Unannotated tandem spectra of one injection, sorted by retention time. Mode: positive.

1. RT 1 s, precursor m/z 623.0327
- > 50 %: 540.0067,623.0298
- 20–50 %: 393.9706,477.9891,558.0154
- 5–20 %: 331.9523,351.9584,413.9787,415.9724,455.9896,475.9959,541.0002
- ≤ 5 %: 287.9421,290.9238,311.9461,349.9672,353.9565,373.9622,395.9662,457.9778,494.0084

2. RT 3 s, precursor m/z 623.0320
- > 50 %: 540.0059,623.0310
- 20–50 %: 477.9886,558.0132
- 5–20 %: 289.9394,329.9576,331.9542,351.9616,373.9643,393.9731,413.9757,415.9725,455.9883,475.9946,541.0098
- ≤ 5 %: 290.9322,333.9510,478.9915

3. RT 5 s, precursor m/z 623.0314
- > 50 %: 540.0061,623.0309
- 20–50 %: 477.9891,558.0192
- 5–20 %: 291.9431,309.9526,331.9551,351.9603,393.9731,413.9781,415.9711,455.9872,475.9936,541.0109
- ≤ 5 %: 373.9658,395.9671,478.9879

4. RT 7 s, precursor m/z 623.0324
- > 50 %: 540.0063,623.0321
- 20–50 %: 477.9890,558.0193
- 5–20 %: 331.9540,351.9573,393.9716,413.9789,415.9717,455.9879,457.9855,475.9931,541.0075
- ≤ 5 %: 290.9259,311.9483,394.9761,416.9627,478.9888

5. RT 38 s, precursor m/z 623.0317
- > 50 %: 540.0061,623.0320
- 20–50 %: 477.9886,558.0140
- 5–20 %: 269.9380,289.9461,329.9604,331.9550,351.9613,393.9735,413.9769,415.9707,455.9851,457.9846,475.9912,541.0081
- ≤ 5 %: 290.9301,291.9420,459.0027,559.0189

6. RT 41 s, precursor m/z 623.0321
- > 50 %: 540.0067,623.0307
- 20–50 %: 477.9892,558.0172
- 5–20 %: 290.9266,331.9595,351.9613,393.9692,413.9820,415.9736,455.9942,457.9823,475.9941,541.0052
- ≤ 5 %: 269.9393,292.9239,311.9467,352.9470,371.9659,395.9668,479.0019,559.0134

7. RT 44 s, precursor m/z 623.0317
- > 50 %: 540.0061,623.0325
- 20–50 %: 455.9862,477.9899,558.0168
- 5–20 %: 331.9569,333.9497,351.9600,393.9700,395.9654,413.9763,415.9753,457.9801,475.9921,541.0037
- ≤ 5 %: 269.9375,289.9478,291.9365,292.9207,329.9589,349.9645,373.9658

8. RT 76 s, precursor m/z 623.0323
- > 50 %: 540.0049,623.0323
- 20–50 %: 477.9900
- 5–20 %: 331.9551,393.9746,413.9753,415.9747,455.9894,475.9921,541.0089,558.0127
- ≤ 5 %: 245.9351,287.9482,289.9449,311.9514,395.9666,416.9555,457.9882,476.9934

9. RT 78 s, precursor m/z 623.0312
- > 50 %: 540.0056,623.0327
- 20–50 %: 477.9872
- 5–20 %: 289.9436,331.9556,351.9590,393.9697,413.9789,415.9727,455.9853,475.9926,541.0086,558.0174
- ≤ 5 %: 125.9920,287.9518,329.9596,478.9933,542.0108,559.0148

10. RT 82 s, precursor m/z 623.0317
- > 50 %: 540.0053,623.0320
- 20–50 %: 477.9895,558.0178
- 5–20 %: 351.9580,393.9682,413.9767,415.9713,455.9878,457.9839,475.9909,541.0109
- ≤ 5 %: 204.9742,289.9431,290.9282,331.9539,353.9528

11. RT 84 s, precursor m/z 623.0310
- > 50 %: 540.0062,623.0319
- 20–50 %: 477.9892,558.0154
- 5–20 %: 287.9464,289.9427,331.9577,351.9564,393.9722,413.9770,415.9742,455.9882,475.9947,541.0079
- ≤ 5 %: 269.9371,291.9344,311.9471,373.9615,435.9844,457.9815,559.0261

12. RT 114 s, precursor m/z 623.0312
- > 50 %: 540.0048,623.0311
- 20–50 %: 477.9889,558.0172
- 5–20 %: 331.9536,351.9591,393.9712,413.9756,415.9729,455.9881,475.9950,541.0070
- ≤ 5 %: 125.9936,309.9524,329.9604,373.9603,457.9856,559.0153

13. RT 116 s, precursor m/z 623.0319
- > 50 %: 540.0066,623.0342
- 20–50 %: 477.9885,558.0166
- 5–20 %: 289.9402,331.9529,351.9582,393.9724,413.9770,415.9752,455.9862,475.9946,541.0045
- ≤ 5 %: 247.9323,290.9281,352.9474,457.9997

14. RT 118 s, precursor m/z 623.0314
- > 50 %: 540.0054,623.0322
- 20–50 %: 475.9915,477.9894,558.0150
- 5–20 %: 289.9444,331.9551,351.9636,393.9758,413.9778,415.9740,455.9873,541.0079
- ≤ 5 %: 287.9471,290.9359,329.9551,353.9577,411.9815,457.9857

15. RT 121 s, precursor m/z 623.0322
- > 50 %: 540.0050,623.0332
- 20–50 %: 393.9726,475.9937,477.9889,558.0160
- 5–20 %: 309.9530,331.9551,351.9591,353.9599,413.9787,415.9738,455.9879,478.9800,541.0032
- ≤ 5 %: 245.9343,290.9310,333.9573,352.9415,391.9732,395.9655,559.0215

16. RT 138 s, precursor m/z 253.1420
- > 50 %: 165.0536,189.0554,193.0505
- 20–50 %: 123.0443,167.0347
- 5–20 %: 91.0560,123.0801,137.0542,137.0931,147.0461,166.0594,190.0597,217.0495,251.1296
- ≤ 5 %: 79.0524,233.0771

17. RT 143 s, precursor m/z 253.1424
- > 50 %: 165.0555,193.0503
- 20–50 %: 167.0335,189.0552
- 5–20 %: 121.0310,123.0426,147.0429,166.0591,177.0206,190.0577,194.0534,217.0487
- ≤ 5 %: 119.0515,123.0793,137.0608,146.0945,175.0370

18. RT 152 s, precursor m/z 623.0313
- > 50 %: 540.0052,623.0305
- 20–50 %: 393.9702,477.9873,558.0162
- 5–20 %: 331.9570,351.9571,413.9760,415.9733,455.9863,457.9822,475.9954,541.0115
- ≤ 5 %: 289.9437,291.9398,353.9559,395.9663,478.9879

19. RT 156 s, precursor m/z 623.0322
- > 50 %: 540.0066,623.0336
- 20–50 %: 477.9893,558.0149
- 5–20 %: 269.9332,351.9636,353.9550,393.9709,413.9755,415.9702,455.9882,475.9932,541.0136
- ≤ 5 %: 274.9333,289.9437,309.1342,331.9543,478.9931

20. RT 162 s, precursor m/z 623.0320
- > 50 %: 540.0074,623.0315
- 20–50 %: 477.9867,558.0154
- 5–20 %: 331.9528,351.9582,393.9721,413.9799,415.9787,455.9898,475.9960,541.0124
- ≤ 5 %: 125.9904,291.9359,373.9676,391.9803,457.9897,478.9814,559.0164

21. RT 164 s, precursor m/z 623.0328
- > 50 %: 540.0058,623.0312
- 20–50 %: 477.9899,558.0165
- 5–20 %: 125.9911,331.9575,351.9603,393.9726,413.9743,415.9739,455.9875,475.9937,478.9875,541.0034
- ≤ 5 %: 289.9436,291.9405,292.9222,311.9453,329.9507

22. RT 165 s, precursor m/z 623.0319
- > 50 %: 540.0045,623.0330
- 20–50 %: 477.9906,558.0175
- 5–20 %: 289.9405,329.9580,331.9547,393.9712,413.9739,415.9747,455.9902,457.9841,475.9948,541.0066
- ≤ 5 %: 125.9913,274.9314,351.9579,353.9591,391.9743,414.9662,559.0184

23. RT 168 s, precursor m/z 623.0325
- > 50 %: 540.0067,623.0328
- 20–50 %: 475.9910,477.9895,558.0157
- 5–20 %: 291.9398,331.9507,351.9594,353.9574,393.9724,413.9787,415.9712,455.9879,504.1067,541.0186
- ≤ 5 %: 125.9908,323.1421,373.9651,395.9680,416.9614,559.0157

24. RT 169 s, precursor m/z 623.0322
- > 50 %: 540.0067,623.0294
- 20–50 %: 477.9889,558.0179
- 5–20 %: 331.9560,351.9576,353.9551,393.9693,413.9784,415.9743,455.9863,475.9928,504.1068,541.0092
- ≤ 5 %: 209.0785,287.9479,289.9449,290.9272,291.9442,559.0280

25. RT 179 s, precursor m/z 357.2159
- > 50 %: 328.0829
- 20–50 %: 159.0650,162.0557,190.0500,216.1235,329.0856
- 5–20 %: 99.0436,109.0653,111.0439,115.0383,137.0586,143.0942,149.0262,185.0578,197.0802,202.1075,203.1104,204.0616,209.0775,213.0546,242.1423,250.1558,267.1223,269.0461,282.0818,284.0609,310.0739,330.0885

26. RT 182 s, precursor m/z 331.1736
- > 50 %: 283.0486,298.0713
- 20–50 %: 266.0451,282.0387,284.0522,299.0751
- 5–20 %: 163.0732,199.0626,214.0852,225.0550,227.0589,228.0633,242.0833,252.0657,255.0521,270.0772
- ≤ 5 %: 123.0795,146.0232,149.0593,177.0874,196.0785,197.0607,213.0665,215.0603,256.0579,267.0476,271.0824,300.0754

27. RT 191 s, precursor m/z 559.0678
- > 50 %: 511.0473,513.0447
- 20–50 %: 559.0683
- 5–20 %: 339.0666,383.0998,389.0887,411.1006,483.0490,485.0508,494.0230,496.0196,506.0178,508.0155,512.0514,514.0438,515.0463,523.0452,525.0455,541.0551
- ≤ 5 %: 367.0628,382.0904,412.0975,451.0897,460.0312,495.0276,497.0411,524.0521,543.0527

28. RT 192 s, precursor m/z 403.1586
- > 50 %: 403.1563
- 5–20 %: 111.0432,135.0697,141.0554,148.0749,151.0803,166.0606,167.0689,181.0487,195.1001,197.0811,214.9994,229.0751,233.0592,235.1348,255.1171,272.0989,283.1170,328.1888,344.1861

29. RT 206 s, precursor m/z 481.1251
- > 50 %: 296.0558,433.1040
- 20–50 %: 150.0560,213.0548,241.0490,269.0451,434.1101
- 5–20 %: 148.0396,179.1037,185.0602,214.0581,242.0577,250.0651,270.0501,297.0631,298.0672,398.1053,416.1015,428.1014,445.1070,446.1021,463.1139
- ≤ 5 %: 181.0823,197.0574,209.0788,267.1166,295.0736,307.0701

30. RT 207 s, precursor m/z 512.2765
- > 50 %: 435.2300,495.2491,512.2768
- 20–50 %: 436.2316
- 5–20 %: 192.1411,267.1214,295.1501,452.2568,496.2512
- ≤ 5 %: 97.0652,123.0424,158.0812,237.1092,268.1302,437.2248,477.2372

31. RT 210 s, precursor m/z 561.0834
- > 50 %: 513.0620,515.0593,525.0635
- 20–50 %: 241.0506,514.0662,527.0613
- 5–20 %: 197.0594,213.0557,269.0446,374.1054,375.0324,377.0251,387.0292,389.0267,413.1167,414.1160,516.0609,517.0580,526.0645,528.0609
- ≤ 5 %: 123.0426,185.0592,243.0667,258.0128,386.1027,398.1025,403.1347,416.1144

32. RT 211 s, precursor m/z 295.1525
- > 50 %: 146.0235
- 20–50 %: 135.0447
- 5–20 %: 79.0552,81.0334,107.0505,120.0450,123.0429,129.0692,137.0979,147.0281,163.0738,177.0695,179.0656,179.1067,223.0759,235.1303,236.0748,237.1122,293.1341,293.1736,295.1526
- ≤ 5 %: 83.0491,119.0857,123.0787,139.0411,153.0541,159.0537,208.0715

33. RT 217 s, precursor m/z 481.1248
- > 50 %: 241.0492,296.0556,433.1033
- 20–50 %: 185.0590,213.0543,269.0447,434.1061
- 5–20 %: 148.0390,150.0554,242.0527,270.0512,283.0493,286.0692,295.0712,297.0629,298.0680,398.1041,399.1120,416.0982,428.1021,429.1035,435.1136,445.1043,463.1170
- ≤ 5 %: 157.0688,214.0615,223.0939,237.1111

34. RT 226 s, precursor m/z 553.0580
- > 50 %: 284.0559,360.0876,376.0827
- 5–20 %: 228.0665,241.0505,256.0617,269.0447,285.0592,314.0811,332.0915,342.0784,361.0901,377.0856,392.0783,442.0602
- ≤ 5 %: 343.0832,424.0466,443.0644

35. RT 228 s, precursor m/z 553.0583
- > 50 %: 284.0561
- 20–50 %: 285.0588,360.0884
- 5–20 %: 123.0432,223.0959,228.0662,256.0636,269.0463,361.0934,376.0806
- ≤ 5 %: 163.0745,195.1022,209.0777,241.0509,257.0647,267.1236,286.0591,309.1726,323.1466,332.0913,369.1996,387.2211,442.0564

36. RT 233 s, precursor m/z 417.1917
- > 50 %: 259.1331,331.1190
- 5–20 %: 97.0665,123.0807,244.1124,260.1047,260.1356,271.0993,285.1148,332.1232,386.2342,387.2360,414.2674,415.2701
- ≤ 5 %: 95.0863,119.0849,121.1018,123.0430,124.0374,125.0959,131.0883,139.0764,187.0773,201.0935,202.1024,213.0886,289.1086,303.1198

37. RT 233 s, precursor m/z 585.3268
- > 50 %: 583.2972,585.3283
- 20–50 %: 375.1190,525.3052,551.0412
- 5–20 %: 109.0660,123.0429,123.0831,137.0583,181.0849,197.0798,209.0791,223.0951,237.1444,253.1446,255.1257,267.1205,276.0934,312.0839,341.1590,358.0698,368.2250,376.1221,465.2716,466.2599,508.2804,526.3062,553.0424

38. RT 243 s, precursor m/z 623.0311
- > 50 %: 540.0045,623.0334
- 20–50 %: 477.9888,558.0119
- 5–20 %: 123.0416,137.0582,181.0840,373.9622,393.9742,413.9760,415.9695,455.9877,475.9932,541.0060
- ≤ 5 %: 95.0490,99.0417,195.0987,197.0778,253.1007,267.1229,281.1340,289.9448,291.9406,339.1360,351.9530,353.9598,457.9890,559.0187

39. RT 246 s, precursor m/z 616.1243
- > 50 %: 581.0859
- 20–50 %: 582.0915,599.0993
- 5–20 %: 284.0569,535.0847,553.0917,563.0774,564.0826,583.0905,598.1083,600.1013
- ≤ 5 %: 123.0429,333.0746,367.1741,525.0579,554.0914,571.0975

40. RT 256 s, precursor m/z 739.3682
- > 50 %: 429.2288
- 5–20 %: 123.0424,123.0821,137.0580,147.0649,177.0891,179.0671,179.1057,189.1649,197.0814,209.0826,251.1807,267.1221,295.1543,307.1492,323.1483,325.1639,341.1578,351.1897,353.2278,367.1752,369.2074,379.1759,397.1875,411.1982,430.2343,431.2257,441.2055

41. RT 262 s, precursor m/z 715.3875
- > 50 %: 369.1910
- 20–50 %: 181.0845,209.0786,370.1942
- 5–20 %: 116.1085,123.0427,125.0213,137.0608,138.0641,195.1025,197.0797,223.0976,236.9384,237.1107,253.1083,267.1210,271.1169,295.1532,311.1401,327.1410,329.1602,341.1605,367.1767,367.2059,371.1861,371.2211,411.2122,713.3932

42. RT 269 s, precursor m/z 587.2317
- > 50 %: 427.1608,587.2296
- 20–50 %: 123.0416,413.1427
- 5–20 %: 97.0638,111.0458,115.0766,123.0781,129.0565,137.0559,153.0517,165.0555,179.0710,183.0606,193.0461,197.0818,237.1096,251.1310,267.1230,325.1606,329.1559,345.1520,353.1150,367.1367,414.1481,428.1578,527.2099,585.2783

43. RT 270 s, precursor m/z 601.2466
- > 50 %: 295.0783,427.1571,469.1705,601.2448
- 20–50 %: 111.0435,123.0415,153.0547,197.0776,428.1622
- 5–20 %: 137.0596,138.0647,155.0667,157.0870,177.0893,181.0866,195.1005,209.0794,211.0952,223.0953,237.0761,237.1081,267.1219,296.0842,327.1421,409.1454,411.1609,470.1743,599.3032

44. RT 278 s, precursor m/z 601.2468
- > 50 %: 427.1579,601.2469
- 20–50 %: 367.1371
- 5–20 %: 111.0441,197.0781,253.0693,368.1404,428.1613,541.2225
- ≤ 5 %: 409.1464,429.1631,542.2299

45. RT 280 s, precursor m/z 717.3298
- > 50 %: 717.3303
- 20–50 %: 469.2025,543.2434
- 5–20 %: 111.0435,123.0410,179.0701,197.0785,295.1173,309.1339,427.1944,455.1863,470.2083,557.2583,585.2561,599.2669
- ≤ 5 %: 97.0662,115.0754,137.0566,211.0951,253.1045,267.1206,351.1447,425.1780,428.1958,441.2099,544.2468,558.2589,600.2659

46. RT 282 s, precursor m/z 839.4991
- > 50 %: 839.4996
- ≤ 5 %: 811.5015

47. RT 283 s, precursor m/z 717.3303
- > 50 %: 717.3326
- 20–50 %: 427.1950,585.2502,599.2686
- 5–20 %: 97.0662,111.0435,123.0407,137.0585,153.0526,169.0848,181.0867,197.0797,209.0794,295.1162,295.1531,309.1310,369.1880,413.1759,428.2376,428.7364,469.2043,483.2222,515.2658,516.2675,527.2482,543.2356,557.2595,600.2686

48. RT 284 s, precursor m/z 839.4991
- > 50 %: 839.4991
- ≤ 5 %: 123.0421,518.2973,811.5079

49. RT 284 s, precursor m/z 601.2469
- > 50 %: 427.1593,601.2477
- 20–50 %: 367.1357
- 5–20 %: 97.0658,123.0411,123.0801,135.0782,137.0566,163.0733,181.0824,183.0620,189.0763,193.0876,197.0754,209.0769,211.0975,255.1207,283.1199,295.1523,311.1461,329.1612,341.1562,428.1656,541.2240,599.3267
- ≤ 5 %: 114.0676,135.1163,239.0911

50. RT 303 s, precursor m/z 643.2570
- > 50 %: 469.1693,643.2574
- 20–50 %: 295.0790,470.1733
- 5–20 %: 111.0438,123.0429,129.0901,137.0578,153.0546,197.0796,209.0802,409.1495,583.2404
- ≤ 5 %: 97.0656,165.0893,179.0663,198.0808,211.0944,235.0589,237.1068,251.0860,253.1072,255.1243,296.0843,341.1604,369.1912,410.1488,488.2820

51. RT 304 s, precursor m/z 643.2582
- > 50 %: 469.1688
- 20–50 %: 123.0414,181.0845,195.0986,197.0782,209.0803,295.0779,329.1595,643.2596
- 5–20 %: 95.0846,111.0432,121.0625,123.0791,137.0582,139.0784,153.0536,165.0525,237.1062,251.1252,253.1073,267.1214,283.1147,311.1501,325.1625,339.1406,343.1724,409.1442,470.1699

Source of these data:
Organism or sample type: Coniochaeta discospora
MS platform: impact HD
Preparation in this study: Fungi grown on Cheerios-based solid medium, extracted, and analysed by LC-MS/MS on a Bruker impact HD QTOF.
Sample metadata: medium: Cheerios-based medium; material: fungal culture extract
Data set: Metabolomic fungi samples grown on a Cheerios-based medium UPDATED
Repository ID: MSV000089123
